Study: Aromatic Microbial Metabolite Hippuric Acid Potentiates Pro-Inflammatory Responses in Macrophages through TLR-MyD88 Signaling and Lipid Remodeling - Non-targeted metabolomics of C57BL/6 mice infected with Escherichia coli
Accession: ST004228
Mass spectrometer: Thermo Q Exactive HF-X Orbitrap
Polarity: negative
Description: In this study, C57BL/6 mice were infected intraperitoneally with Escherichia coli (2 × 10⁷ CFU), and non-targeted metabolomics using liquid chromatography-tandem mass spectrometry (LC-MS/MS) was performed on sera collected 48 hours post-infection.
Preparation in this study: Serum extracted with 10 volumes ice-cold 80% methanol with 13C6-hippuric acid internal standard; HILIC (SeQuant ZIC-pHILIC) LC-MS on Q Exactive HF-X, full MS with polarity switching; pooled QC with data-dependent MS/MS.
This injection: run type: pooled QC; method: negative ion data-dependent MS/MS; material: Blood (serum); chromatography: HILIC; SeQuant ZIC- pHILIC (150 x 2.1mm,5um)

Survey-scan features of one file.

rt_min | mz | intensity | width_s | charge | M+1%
18.50 | 194.9059 | 7.5e5 | 26 | - | -
18.53 | 84.0091 | 3.2e6 | 5 | - | -
18.53 | 176.9608 | 7.2e5 | 43 | - | -
18.56 | 91.0221 | 1.4e6 | 11 | - | -
18.57 | 350.9210 | 4.8e6 | 106 | - | -
18.57 | 216.9254 | 1.1e6 | 42 | - | -
18.57 | 94.9903 | 7.3e5 | 16 | - | -
18.57 | 248.8871 | 4.3e5 | 129 | - | -
18.59 | 138.0197 | 1.9e6 | 14 | - | -
18.60 | 121.0295 | 1.1e6 | 8 | - | -
18.60 | 526.8855 | 8.4e5 | 88 | - | -
18.60 | 87.0451 | 5.6e5 | 4 | - | -
18.63 | 174.9525 | 4.6e5 | 28 | - | -
18.65 | 138.0197 | 1.7e6 | 5 | - | -
18.65 | 78.9591 | 1.2e6 | 12 | - | -
18.65 | 89.0244 | 5.4e5 | 6 | - | -
18.66 | 94.9807 | 4.8e6 | 5 | - | -
18.66 | 93.0346 | 2.6e6 | 8 | - | -
18.68 | 94.9930 | 1.5e6 | 5 | - | -
18.69 | 234.9360 | 1.6e6 | 26 | - | -
18.69 | 87.0451 | 5.3e5 | 8 | 1 | 6
18.71 | 116.9285 | 5.0e6 | 6 | - | -
18.71 | 84.0091 | 3.2e6 | 15 | - | -
18.72 | 274.8823 | 2.8e6 | 76 | - | -
18.72 | 214.9368 | 1.0e6 | 20 | - | -
18.72 | 89.0244 | 5.2e5 | 7 | - | -
18.72 | 174.9528 | 3.8e5 | 15 | - | -
18.74 | 94.9807 | 5.0e6 | 4 | - | -
18.75 | 78.9591 | 1.2e6 | 13 | - | -
18.77 | 93.0346 | 2.5e6 | 4 | - | -
18.77 | 115.0764 | 8.5e5 | 11 | - | -
18.78 | 86.9747 | 2.5e6 | 11 | - | -
18.78 | 91.0221 | 1.3e6 | 3 | - | -
18.78 | 94.9903 | 6.4e5 | 4 | - | -
18.80 | 116.9285 | 5.0e6 | 22 | - | -
18.80 | 94.9807 | 4.9e6 | 4 | - | -
18.80 | 94.9928 | 1.6e6 | 6 | - | -
18.80 | 143.1077 | 1.2e6 | 19 | - | -
18.80 | 96.9697 | 9.2e5 | 6 | - | -
18.80 | 191.0198 | 4.0e5 | 121 | - | -
18.83 | 94.9806 | 5.1e6 | 4 | - | -
18.83 | 94.9904 | 6.8e5 | 9 | - | -
18.83 | 372.8908 | 3.4e5 | 97 | - | -
18.86 | 93.0346 | 2.6e6 | 8 | - | -
18.86 | 138.0196 | 1.8e6 | 14 | - | -
18.87 | 121.0295 | 9.9e5 | 15 | - | -
18.87 | 374.8791 | 9.1e5 | 89 | - | -
18.89 | 84.0091 | 3.0e6 | 5 | - | -
18.89 | 94.9929 | 1.6e6 | 8 | - | -
18.89 | 90.9336 | 4.1e5 | 132 | - | -
18.90 | 91.0221 | 1.5e6 | 18 | - | -
18.92 | 116.9285 | 6.0e6 | 5 | - | -
18.92 | 117.9286 | 6.7e5 | 13 | - | -
18.93 | 84.0091 | 2.8e6 | 5 | - | -
18.93 | 101.0608 | 8.6e5 | 28 | - | -
18.95 | 115.0764 | 8.2e5 | 5 | - | -
18.98 | 117.9287 | 8.1e5 | 4 | - | -
18.98 | 90.9336 | 4.6e5 | 19 | - | -
18.99 | 194.9060 | 3.2e6 | 6 | - | -
18.99 | 114.9340 | 3.5e5 | 44 | - | -
19.01 | 134.9234 | 3.1e5 | 124 | - | -
19.02 | 94.9807 | 4.9e6 | 5 | - | -
19.02 | 84.0092 | 2.8e6 | 5 | - | -
19.05 | 94.9806 | 5.3e6 | 4 | - | -
19.08 | 87.0452 | 5.8e5 | 9 | - | -
19.08 | 89.0245 | 5.1e5 | 14 | - | -
19.10 | 114.9341 | 4.9e5 | 6 | - | -
19.14 | 161.9137 | 9.2e5 | 11 | - | -
19.16 | 90.0098 | 1.3e6 | 16 | - | -
19.16 | 114.9341 | 5.1e5 | 4 | - | -
19.18 | 219.1756 | 3.0e6 | 15 | - | -
19.18 | 138.0197 | 1.9e6 | 7 | - | -
19.18 | 163.1129 | 1.8e6 | 5 | - | -
19.18 | 91.0221 | 1.5e6 | 11 | - | -
19.18 | 117.9287 | 1.3e6 | 14 | - | -
19.18 | 115.0765 | 9.2e5 | 12 | - | -
19.19 | 78.9591 | 3.3e5 | 14 | - | -
19.21 | 101.0608 | 8.3e5 | 4 | - | -
19.21 | 195.9059 | 8.1e5 | 30 | 1 | 8
19.22 | 194.9060 | 5.3e6 | 48 | - | -
19.22 | 94.9930 | 9.9e5 | 5 | - | -
19.23 | 115.0765 | 8.9e5 | 4 | - | -
19.25 | 138.0197 | 1.9e6 | 4 | - | -
19.27 | 93.0346 | 3.1e6 | 5 | - | -
19.27 | 91.0221 | 1.5e6 | 5 | - | -
19.28 | 163.1129 | 5.6e6 | 6 | 1 | 14
19.28 | 161.9137 | 1.4e6 | 8 | - | -
19.28 | 146.9660 | 1.3e6 | 10 | - | -
19.28 | 117.9287 | 1.3e6 | 6 | - | -
19.28 | 118.9182 | 1.1e6 | 11 | - | -
19.28 | 101.0608 | 1.0e6 | 4 | - | -
19.28 | 76.9701 | 3.8e5 | 7 | - | -
19.28 | 111.0000 | 3.7e5 | 15 | - | -
19.30 | 171.1392 | 6.0e5 | 15 | - | -
19.30 | 114.9341 | 5.8e5 | 5 | - | -
19.31 | 272.8835 | 1.2e6 | 53 | - | -
19.31 | 205.1599 | 4.0e5 | 13 | 1 | 12
19.33 | 233.1913 | 3.3e5 | 8 | 1 | 16
19.34 | 89.0245 | 5.2e5 | 9 | - | -
19.36 | 93.0346 | 4.0e6 | 5 | - | -
19.37 | 118.9182 | 2.2e6 | 5 | - | -
19.37 | 146.9660 | 1.9e6 | 14 | - | -
19.37 | 91.0221 | 1.7e6 | 6 | - | -
19.37 | 121.0295 | 1.2e6 | 24 | - | -
19.37 | 101.0608 | 9.5e5 | 5 | - | -
19.39 | 219.1756 | 3.3e6 | 20 | - | -
19.39 | 138.0197 | 2.1e6 | 10 | - | -
19.39 | 114.9341 | 6.2e5 | 10 | - | -
19.40 | 117.9287 | 1.5e6 | 13 | - | -
19.40 | 171.1392 | 7.7e5 | 7 | - | -
19.42 | 118.9182 | 2.6e6 | 3 | - | -
19.42 | 143.1077 | 1.7e6 | 25 | - | -
19.42 | 157.1234 | 1.5e6 | 30 | - | -
19.43 | 129.0921 | 6.1e5 | 189 | - | -
19.43 | 76.9701 | 5.5e5 | 9 | - | -
19.45 | 94.9929 | 7.0e5 | 8 | - | -
19.46 | 93.0346 | 4.5e6 | 5 | - | -
19.46 | 216.8540 | 2.3e6 | 28 | - | -
19.46 | 161.9138 | 1.8e6 | 13 | - | -
19.46 | 91.0221 | 1.8e6 | 8 | - | -
19.46 | 87.0452 | 7.6e5 | 26 | - | -
19.48 | 138.0197 | 2.1e6 | 4 | - | -
19.49 | 109.0407 | 2.7e6 | 4 | - | -
19.49 | 115.0765 | 1.2e6 | 16 | - | -
19.49 | 96.9697 | 9.8e5 | 43 | - | -
19.49 | 92.0255 | 9.4e5 | 4 | 1 | 3
19.49 | 145.0518 | 6.8e5 | 4 | - | -
19.49 | 163.0623 | 5.8e5 | 4 | - | -
19.49 | 123.0564 | 5.7e5 | 4 | - | -
19.49 | 82.0299 | 3.3e5 | 5 | - | -
19.51 | 118.9182 | 4.5e6 | 7 | - | -
19.51 | 162.8935 | 3.7e5 | 24 | - | -
19.54 | 101.0608 | 1.1e6 | 10 | - | -
19.54 | 89.0245 | 5.9e5 | 18 | - | -
19.54 | 141.0113 | 3.7e5 | 14 | 1 | 11
19.55 | 93.0346 | 5.0e6 | 13 | - | -
19.57 | 118.9182 | 4.7e6 | 5 | - | -
19.57 | 112.9856 | 8.5e5 | 20 | - | -
19.57 | 96.9774 | 3.5e5 | 53 | - | -
19.58 | 87.0451 | 7.6e5 | 4 | - | -
19.60 | 93.0346 | 5.1e6 | 19 | - | -
19.60 | 174.9567 | 2.7e6 | 14 | - | -
19.60 | 138.0197 | 2.2e6 | 8 | - | -
19.60 | 115.0765 | 1.2e6 | 9 | - | -
19.60 | 156.9461 | 5.2e5 | 13 | - | -
19.61 | 216.8539 | 2.8e6 | 101 | - | -
19.61 | 161.9137 | 2.1e6 | 8 | - | -
19.61 | 96.9697 | 9.4e5 | 17 | - | -
19.61 | 95.9802 | 5.3e5 | 15 | - | -
19.61 | 159.8939 | 3.1e5 | 41 | - | -
19.63 | 118.9182 | 5.5e6 | 3 | - | -
19.63 | 117.9287 | 1.8e6 | 8 | - | -
19.63 | 101.0608 | 1.1e6 | 5 | - | -
19.63 | 76.9701 | 6.3e5 | 27 | - | -
19.63 | 73.0295 | 4.6e5 | 36 | - | -
19.64 | 143.1078 | 1.7e6 | 16 | - | -
19.67 | 138.0197 | 2.2e6 | 6 | - | -
19.67 | 75.0088 | 5.0e5 | 17 | - | -
19.69 | 117.9287 | 1.9e6 | 8 | - | -
19.69 | 157.1234 | 1.7e6 | 18 | - | -
19.69 | 166.9937 | 5.5e5 | 41 | - | -
19.73 | 171.1392 | 9.3e5 | 21 | - | -
19.73 | 217.8541 | 5.9e5 | 132 | 1 | 7
19.75 | 294.8313 | 1.1e6 | 42 | - | -
19.75 | 114.9341 | 8.0e5 | 7 | - | -
19.75 | 118.9270 | 4.4e5 | 4 | - | -
19.76 | 161.9137 | 2.4e6 | 10 | - | -
19.79 | 115.0765 | 1.4e6 | 9 | - | -
19.82 | 138.0197 | 2.2e6 | 8 | - | -
19.82 | 171.1392 | 1.0e6 | 6 | - | -
19.82 | 118.9267 | 4.8e5 | 21 | - | -
19.87 | 91.0221 | 1.8e6 | 51 | - | -
19.87 | 157.1234 | 1.8e6 | 19 | - | -
19.87 | 115.0765 | 1.4e6 | 8 | - | -
19.87 | 123.9887 | 3.7e5 | 100 | - | -
19.88 | 93.0347 | 3.9e6 | 5 | - | -
19.88 | 143.1077 | 2.1e6 | 61 | - | -
19.88 | 112.9856 | 1.6e6 | 28 | - | -
19.88 | 114.9341 | 8.4e5 | 31 | - | -
19.91 | 85.9997 | 5.8e5 | 43 | - | -
19.93 | 199.1705 | 5.1e5 | 76 | - | -
19.93 | 76.9700 | 5.0e5 | 9 | - | -
19.93 | 88.0404 | 3.3e5 | 123 | - | -
19.94 | 87.0452 | 9.1e5 | 42 | - | -
19.97 | 138.0197 | 2.2e6 | 13 | - | -
20.00 | 101.0608 | 1.1e6 | 27 | - | -
20.03 | 161.9137 | 2.5e6 | 14 | - | -
20.03 | 146.9660 | 1.9e6 | 25 | - | -
20.03 | 121.0295 | 1.4e6 | 30 | - | -
20.03 | 163.1129 | 8.4e5 | 8 | - | -
20.03 | 218.8436 | 4.3e5 | 80 | - | -
20.05 | 219.1756 | 3.4e6 | 51 | - | -
20.06 | 93.0346 | 4.2e6 | 11 | - | -
20.06 | 89.0244 | 7.4e5 | 14 | - | -
20.06 | 201.9063 | 5.0e5 | 37 | - | -
20.08 | 117.9287 | 1.8e6 | 7 | - | -
20.11 | 85.9996 | 6.1e5 | 8 | - | -
20.12 | 75.0088 | 1.1e6 | 26 | - | -
20.17 | 121.0294 | 1.4e6 | 18 | - | -
20.17 | 243.8995 | 1.0e6 | 60 | - | -
20.18 | 96.9697 | 7.8e5 | 34 | - | -
20.18 | 163.1128 | 7.5e5 | 6 | - | -
20.23 | 75.0087 | 1.3e6 | 13 | - | -
20.24 | 117.9286 | 1.8e6 | 12 | - | -
20.27 | 146.9659 | 2.2e6 | 19 | - | -
20.29 | 138.0197 | 2.2e6 | 16 | - | -
20.29 | 163.1129 | 7.3e5 | 5 | - | -
20.30 | 161.9137 | 2.5e6 | 19 | - | -
20.30 | 85.9996 | 6.9e5 | 12 | - | -
20.32 | 76.9701 | 4.0e5 | 4 | - | -
20.33 | 73.0295 | 4.1e5 | 4 | - | -
20.35 | 117.9287 | 1.8e6 | 5 | - | -
20.36 | 245.8949 | 3.6e5 | 64 | - | -
20.38 | 85.9996 | 7.3e5 | 5 | - | -
20.41 | 219.1756 | 3.4e6 | 23 | - | -
20.42 | 283.2645 | 1.6e6 | 71 | - | -
20.42 | 121.0294 | 1.5e6 | 8 | - | -
20.42 | 201.9062 | 5.6e5 | 95 | - | -
20.42 | 76.9700 | 4.3e5 | 13 | - | -
20.44 | 157.1234 | 1.9e6 | 22 | - | -
20.44 | 75.0087 | 1.3e6 | 9 | - | -
20.47 | 89.0244 | 7.1e5 | 21 | - | -
20.48 | 76.9701 | 4.3e5 | 23 | - | -
20.48 | 244.8973 | 3.8e5 | 66 | - | -
20.50 | 93.0346 | 4.4e6 | 5 | - | -
20.54 | 138.0197 | 2.2e6 | 22 | - | -
20.54 | 129.0921 | 7.1e5 | 73 | - | -
20.56 | 93.0346 | 4.4e6 | 6 | - | -
20.56 | 112.9856 | 2.1e6 | 4 | - | -
20.56 | 117.9286 | 2.0e6 | 16 | - | -
20.56 | 91.0221 | 1.7e6 | 23 | - | -
20.56 | 121.0294 | 1.5e6 | 7 | - | -
20.57 | 101.0608 | 1.2e6 | 9 | - | -
20.60 | 163.1129 | 7.8e5 | 28 | - | -
20.60 | 199.1704 | 5.4e5 | 23 | - | -
20.63 | 143.9156 | 3.8e5 | 8 | - | -
20.66 | 87.0452 | 9.7e5 | 23 | - | -
20.68 | 118.9182 | 4.9e6 | 5 | - | -
20.68 | 93.0346 | 4.4e6 | 8 | - | -
20.68 | 85.9997 | 6.4e5 | 12 | - | -
20.71 | 85.0295 | 3.7e5 | 76 | - | -
20.72 | 89.0245 | 7.3e5 | 13 | - | -
20.72 | 73.0295 | 4.7e5 | 14 | - | -
20.72 | 166.9938 | 4.6e5 | 4 | - | -
20.74 | 93.0346 | 4.7e6 | 5 | - | -
20.74 | 255.2332 | 2.6e6 | 76 | - | -
20.74 | 121.0295 | 1.6e6 | 12 | - | -
20.74 | 115.0765 | 1.5e6 | 29 | - | -
20.74 | 75.0088 | 1.4e6 | 19 | - | -
20.75 | 146.9660 | 1.7e6 | 9 | - | -
20.77 | 118.9183 | 4.7e6 | 5 | - | -
20.80 | 93.0346 | 4.7e6 | 4 | - | -
20.81 | 219.1756 | 3.6e6 | 27 | - | -
20.81 | 161.9137 | 2.1e6 | 4 | - | -
20.83 | 118.9182 | 4.6e6 | 9 | - | -
20.83 | 85.9996 | 6.6e5 | 4 | - | -
20.83 | 85.0295 | 4.6e5 | 10 | - | -
20.84 | 101.0608 | 1.2e6 | 6 | - | -
20.84 | 220.1470 | 5.3e5 | 322 | - | -
20.86 | 161.9137 | 2.2e6 | 5 | - | -
20.86 | 118.9267 | 5.0e5 | 59 | - | -
20.87 | 96.9697 | 7.4e5 | 55 | - | -
20.87 | 73.0295 | 5.0e5 | 6 | - | -
20.89 | 91.0221 | 1.8e6 | 21 | - | -
20.89 | 121.0295 | 1.7e6 | 11 | - | -
20.89 | 146.9660 | 1.7e6 | 9 | - | -
20.90 | 93.0346 | 4.5e6 | 5 | - | -
20.90 | 101.0608 | 1.3e6 | 6 | - | -
20.92 | 166.9937 | 6.0e5 | 87 | - | -
20.93 | 163.1129 | 8.2e5 | 12 | - | -
20.93 | 85.9996 | 6.2e5 | 9 | - | -
20.96 | 112.9856 | 2.6e6 | 5 | - | -
20.96 | 138.0197 | 2.2e6 | 5 | - | -
20.96 | 115.0765 | 1.6e6 | 5 | - | -
20.99 | 85.0295 | 4.7e5 | 9 | - | -
20.99 | 154.0874 | 3.2e5 | 51 | - | -
21.01 | 75.0087 | 1.5e6 | 7 | - | -
21.02 | 178.9033 | 8.3e5 | 71 | - | -
21.05 | 146.9659 | 1.5e6 | 16 | - | -
21.05 | 89.0244 | 7.2e5 | 13 | - | -
21.07 | 118.9181 | 4.1e6 | 4 | - | -
21.07 | 117.9286 | 2.0e6 | 39 | - | -
21.08 | 93.0346 | 4.9e6 | 19 | - | -
21.08 | 112.9856 | 2.6e6 | 7 | - | -
21.08 | 121.0294 | 1.7e6 | 16 | - | -
21.08 | 163.1129 | 8.1e5 | 14 | - | -
21.10 | 118.9182 | 3.8e6 | 5 | - | -
21.11 | 85.9996 | 5.0e5 | 6 | - | -
21.14 | 115.0765 | 1.6e6 | 14 | - | -
21.16 | 118.9182 | 3.8e6 | 6 | - | -
21.18 | 112.9856 | 2.8e6 | 6 | - | -
21.18 | 114.9341 | 8.9e5 | 110 | - | -
21.19 | 93.0346 | 4.9e6 | 5 | - | -
21.19 | 138.0196 | 2.3e6 | 14 | - | -
21.19 | 75.0087 | 1.5e6 | 5 | - | -
21.19 | 76.9700 | 5.0e5 | 8 | - | -
21.22 | 118.9182 | 3.9e6 | 6 | - | -
21.22 | 163.1129 | 8.2e5 | 9 | - | -
21.22 | 89.0244 | 7.3e5 | 7 | - | -
21.26 | 85.0295 | 5.3e5 | 15 | - | -
21.28 | 138.0196 | 2.2e6 | 18 | - | -
21.28 | 75.0087 | 1.7e6 | 18 | - | -
21.28 | 84.0091 | 1.7e6 | 48 | - | -
21.28 | 213.0155 | 3.7e5 | 92 | - | -
21.29 | 112.9857 | 2.8e6 | 6 | - | -
21.29 | 91.0221 | 1.7e6 | 15 | - | -
21.29 | 85.9996 | 5.6e5 | 14 | - | -
21.34 | 118.9182 | 3.6e6 | 6 | - | -
21.34 | 121.0295 | 1.6e6 | 7 | - | -
21.34 | 163.1129 | 8.4e5 | 5 | - | -
21.34 | 89.0244 | 7.7e5 | 9 | - | -
21.36 | 112.9856 | 2.9e6 | 7 | - | -
21.37 | 76.9700 | 4.9e5 | 19 | - | -
21.39 | 115.0765 | 1.6e6 | 4 | - | -
21.39 | 171.1391 | 1.3e6 | 66 | - | -
21.39 | 73.0295 | 6.1e5 | 32 | - | -
21.40 | 143.1077 | 2.1e6 | 66 | - | -
21.40 | 157.1234 | 2.0e6 | 66 | - | -
21.40 | 121.0294 | 1.6e6 | 9 | - | -
21.40 | 146.9659 | 1.4e6 | 6 | - | -
21.40 | 101.0608 | 1.3e6 | 8 | - | -
21.41 | 118.9182 | 3.4e6 | 7 | - | -
21.43 | 117.9287 | 1.9e6 | 25 | - | -
21.45 | 216.8539 | 1.9e6 | 6 | - | -
21.45 | 163.1129 | 8.6e5 | 8 | - | -
21.48 | 112.9856 | 2.9e6 | 6 | - | -
21.48 | 101.0608 | 1.3e6 | 5 | - | -
21.48 | 178.9033 | 9.1e5 | 34 | - | -
21.51 | 91.0221 | 1.8e6 | 4 | - | -
21.52 | 115.0765 | 1.6e6 | 18 | - | -
21.54 | 93.0346 | 5.2e6 | 15 | - | -
21.54 | 219.1756 | 3.5e6 | 39 | - | -
21.54 | 112.9856 | 2.9e6 | 11 | - | -
21.54 | 85.0295 | 5.7e5 | 14 | - | -
21.55 | 161.9137 | 1.2e6 | 4 | - | -
21.55 | 89.0244 | 8.0e5 | 9 | - | -
21.57 | 112.9856 | 2.6e6 | 4 | - | -
21.57 | 91.0221 | 1.7e6 | 7 | - | -
21.57 | 163.1129 | 8.8e5 | 17 | - | -
21.60 | 146.9660 | 1.3e6 | 6 | - | -
21.61 | 194.9060 | 1.8e6 | 203 | - | -
21.61 | 76.9700 | 4.7e5 | 5 | - | -
21.64 | 87.0452 | 1.3e6 | 67 | - | -
21.64 | 161.9137 | 1.1e6 | 8 | - | -
21.64 | 85.0295 | 6.0e5 | 14 | - | -
21.66 | 118.9182 | 3.0e6 | 5 | - | -
21.66 | 101.0608 | 1.3e6 | 18 | - | -
21.66 | 178.9033 | 9.4e5 | 4 | - | -
21.66 | 73.0295 | 6.7e5 | 23 | - | -
21.67 | 138.0197 | 2.2e6 | 15 | - | -
21.72 | 121.0295 | 1.6e6 | 7 | - | -
21.72 | 76.9701 | 4.6e5 | 14 | - | -
21.73 | 216.8539 | 1.6e6 | 34 | - | -
21.73 | 146.9660 | 1.4e6 | 5 | - | -
21.75 | 115.0765 | 1.6e6 | 7 | - | -
21.78 | 93.0346 | 5.1e6 | 22 | - | -
21.79 | 85.9996 | 5.0e5 | 27 | - | -
21.79 | 100.9856 | 4.9e5 | 67 | - | -
21.84 | 118.9182 | 2.7e6 | 6 | - | -
21.84 | 121.0295 | 1.6e6 | 4 | - | -
21.84 | 115.0765 | 1.6e6 | 4 | - | -
21.84 | 89.0245 | 8.4e5 | 8 | - | -
21.84 | 163.1129 | 7.8e5 | 7 | - | -
21.84 | 96.9697 | 6.6e5 | 11 | - | -
21.85 | 112.9856 | 2.8e6 | 19 | - | -
21.85 | 138.0197 | 2.2e6 | 9 | - | -
21.85 | 75.0088 | 1.9e6 | 10 | - | -
21.85 | 101.0608 | 1.2e6 | 9 | - | -
21.85 | 213.0155 | 3.3e5 | 25 | - | -
21.87 | 146.9660 | 1.5e6 | 11 | - | -
21.94 | 118.9182 | 2.5e6 | 7 | - | -
21.94 | 115.0765 | 1.6e6 | 18 | - | -
21.94 | 163.1129 | 7.7e5 | 6 | - | -
21.94 | 96.9697 | 7.2e5 | 113 | - | -
21.94 | 85.0295 | 6.0e5 | 25 | - | -
21.96 | 89.0244 | 8.4e5 | 6 | - | -
21.97 | 75.0088 | 1.9e6 | 14 | - | -
21.97 | 117.9287 | 1.5e6 | 13 | - | -
21.99 | 219.1756 | 3.3e6 | 13 | - | -
21.99 | 138.0197 | 2.1e6 | 6 | - | -
22.02 | 76.9701 | 4.6e5 | 21 | - | -
22.03 | 89.0245 | 8.8e5 | 3 | - | -
22.05 | 93.0346 | 5.1e6 | 7 | - | -
22.05 | 118.9182 | 2.3e6 | 5 | - | -
22.05 | 91.0221 | 1.8e6 | 7 | - | -
22.05 | 146.9660 | 1.6e6 | 11 | - | -
22.06 | 93.0346 | 4.9e6 | 8 | - | -
22.06 | 89.0245 | 8.6e5 | 9 | - | -
22.08 | 118.9182 | 2.3e6 | 5 | - | -
22.11 | 121.0295 | 1.7e6 | 12 | - | -
22.11 | 89.0244 | 8.4e5 | 4 | - | -
22.14 | 112.9857 | 2.5e6 | 12 | - | -
22.14 | 91.0221 | 1.8e6 | 4 | - | -
22.14 | 84.0091 | 1.7e6 | 12 | - | -
22.15 | 93.0346 | 4.7e6 | 6 | - | -
22.17 | 89.0245 | 8.7e5 | 6 | - | -
22.20 | 93.0346 | 4.9e6 | 9 | - | -
22.20 | 112.9856 | 2.7e6 | 4 | - | -
22.20 | 118.9182 | 2.2e6 | 5 | - | -
22.20 | 146.9660 | 1.8e6 | 7 | - | -
